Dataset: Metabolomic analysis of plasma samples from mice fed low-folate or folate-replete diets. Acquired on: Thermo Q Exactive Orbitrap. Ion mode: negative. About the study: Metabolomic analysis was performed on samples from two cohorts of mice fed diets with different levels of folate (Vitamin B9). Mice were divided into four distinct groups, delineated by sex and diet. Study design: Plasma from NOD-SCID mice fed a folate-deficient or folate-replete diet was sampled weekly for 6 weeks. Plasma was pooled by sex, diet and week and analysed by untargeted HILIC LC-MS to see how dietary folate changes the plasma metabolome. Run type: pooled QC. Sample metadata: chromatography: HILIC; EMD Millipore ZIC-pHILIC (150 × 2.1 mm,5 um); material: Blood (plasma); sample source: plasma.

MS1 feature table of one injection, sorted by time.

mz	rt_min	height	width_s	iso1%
341.151	8.96	2.1e5	10	-
155.060	8.96	1.2e5	16	-
162.077	8.96	8.1e4	22	-
112.052	8.96	6.4e4	14	-
340.126	8.96	6.0e4	13	-
328.029	8.96	4.3e4	10	-
181.088	8.96	2.5e4	9	-
165.078	8.96	2.3e4	7	-
387.166	8.98	2.5e5	8	11
162.071	8.98	2.0e5	21	-
224.066	8.98	1.7e5	13	-
343.138	8.98	1.4e5	19	-
328.117	8.98	1.0e5	13	-
316.126	8.98	7.6e4	8	-
226.049	8.98	7.0e4	10	-
436.162	8.98	6.2e4	9	-
83.014	8.98	5.2e4	12	-
118.080	8.98	5.0e4	12	-
807.200	8.98	4.8e4	6	-
394.093	8.98	4.8e4	10	-
299.088	8.98	4.0e4	7	-
514.059	8.98	3.4e4	8	-
540.218	8.98	3.1e4	6	-
377.003	8.98	3.1e4	8	-
125.061	8.98	2.3e4	16	-
382.105	9.00	1.2e5	10	-
520.158	9.00	7.5e4	12	-
198.050	9.00	6.5e4	14	-
319.107	9.00	6.3e4	9	-
436.082	9.00	5.6e4	10	-
299.025	9.00	5.3e4	8	-
145.051	9.00	5.2e4	26	-
118.041	9.00	4.8e4	24	-
305.096	9.00	4.2e4	10	-
324.059	9.00	3.8e4	7	-
329.097	9.00	3.4e4	10	-
208.099	9.00	2.4e4	15	-
353.090	9.02	2.1e5	10	-
212.066	9.02	1.9e5	12	-
215.023	9.02	1.6e5	21	-
439.149	9.02	1.6e5	13	-
152.044	9.02	1.0e5	14	-
177.041	9.02	7.8e4	15	-
352.094	9.02	6.3e4	13	-
215.115	9.02	5.7e4	16	-
367.087	9.02	5.3e4	6	-
111.008	9.02	4.3e4	10	-
154.012	9.02	2.7e4	14	-
214.998	9.02	2.7e4	9	-
107.050	9.02	2.6e4	12	-
127.898	9.04	1.5e5	68	-
92.048	9.04	1.1e5	9	-
365.151	9.04	4.3e4	17	-
342.154	9.04	3.6e4	8	-
396.167	9.04	2.4e4	13	-
268.104	9.06	8.2e4	8	-
189.089	9.06	4.3e4	9	-
206.047	9.06	4.2e4	17	-
376.082	9.06	3.6e4	13	-
544.157	9.06	3.4e4	16	-
467.065	9.06	3.1e4	10	-
154.070	9.08	6.8e4	13	-
159.067	9.08	6.3e4	34	-
215.049	9.08	5.4e4	10	-
127.021	9.08	4.9e4	9	-
227.794	9.08	4.8e4	42	-
223.904	9.08	3.9e4	8	-
257.034	9.08	3.5e4	9	-
157.032	9.08	3.4e4	13	-
220.813	9.08	3.2e4	36	-
166.023	9.08	2.6e4	7	-
241.145	9.08	2.4e4	20	-
132.067	9.08	2.4e4	10	-
146.962	9.08	2.2e4	8	-
462.098	9.10	1.2e5	16	-
367.128	9.10	1.0e5	23	-
285.027	9.10	6.2e4	24	-
112.986	9.10	5.4e4	15	-
122.033	9.10	3.7e4	53	-
86.970	9.10	3.6e4	7	-
127.001	9.10	3.3e4	7	-
243.088	9.10	2.9e4	9	-
227.116	9.11	7.8e4	12	-
541.071	9.11	7.2e4	12	-
807.290	9.11	5.7e4	7	-
258.048	9.11	4.2e4	20	-
210.081	9.11	3.9e4	9	-
442.957	9.11	3.5e4	10	-
211.084	9.11	3.2e4	12	-
125.018	9.11	3.0e4	8	-
571.041	9.11	2.5e4	12	-
180.060	9.13	1.6e5	15	-
99.009	9.13	9.7e4	20	-
248.058	9.13	9.1e4	9	-
298.990	9.13	9.1e4	15	-
554.160	9.13	8.6e4	17	-
389.088	9.13	6.0e4	10	-
194.940	9.13	4.6e4	9	-
300.113	9.13	4.5e4	10	-
160.992	9.13	3.1e4	14	-
